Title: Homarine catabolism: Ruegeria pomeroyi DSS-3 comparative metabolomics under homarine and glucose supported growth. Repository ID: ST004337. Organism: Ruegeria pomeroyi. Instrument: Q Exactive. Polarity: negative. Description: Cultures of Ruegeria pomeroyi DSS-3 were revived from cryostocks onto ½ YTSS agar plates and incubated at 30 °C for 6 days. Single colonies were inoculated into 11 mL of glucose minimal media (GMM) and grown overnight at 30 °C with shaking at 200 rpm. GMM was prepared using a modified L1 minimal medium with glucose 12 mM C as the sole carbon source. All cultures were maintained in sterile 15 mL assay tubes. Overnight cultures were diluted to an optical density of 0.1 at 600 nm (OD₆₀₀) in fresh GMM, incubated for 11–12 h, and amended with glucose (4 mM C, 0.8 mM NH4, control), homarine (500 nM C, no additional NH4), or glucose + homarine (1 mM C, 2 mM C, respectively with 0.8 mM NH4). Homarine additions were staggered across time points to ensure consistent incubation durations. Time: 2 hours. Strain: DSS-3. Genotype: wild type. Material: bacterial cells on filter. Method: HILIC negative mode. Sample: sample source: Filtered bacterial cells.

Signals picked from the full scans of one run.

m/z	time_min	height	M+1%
226.884	4.79	5.8e4	-
178.080	4.81	9.6e4	-
190.036	4.81	6.0e4	-
61.027	4.81	4.1e4	-
123.890	4.81	4.1e4	-
235.953	4.82	3.0e5	-
313.931	4.82	1.9e5	-
214.080	4.82	1.2e5	-
257.936	4.82	4.4e4	-
61.001	4.84	2.5e5	-
336.327	4.84	1.3e5	-
61.017	4.85	1.2e5	-
147.962	4.85	1.1e5	-
329.085	4.85	4.8e4	-
61.026	4.85	4.8e4	-
140.985	4.85	3.7e4	-
61.998	4.87	1.0e5	-
114.018	4.87	9.5e4	-
173.082	4.87	7.5e4	-
76.011	4.87	4.9e4	-
135.096	4.89	7.7e4	-
148.112	4.89	4.5e4	-
123.935	4.89	3.8e4	-
180.093	4.90	1.8e5	-
248.973	4.90	1.3e5	-
146.035	4.90	4.3e4	-
355.188	4.90	3.9e4	-
314.929	4.92	5.9e4	-
82.048	4.93	8.6e4	-
126.030	4.93	4.2e4	-
68.013	4.95	2.9e5	-
107.043	4.95	2.3e5	-
136.051	4.95	2.2e5	-
66.008	4.95	2.1e5	-
138.066	4.95	1.2e5	-
125.034	4.95	1.2e5	-
189.077	4.95	8.1e4	-
67.029	4.95	8.0e4	-
200.093	4.95	5.1e4	-
226.881	4.95	4.9e4	-
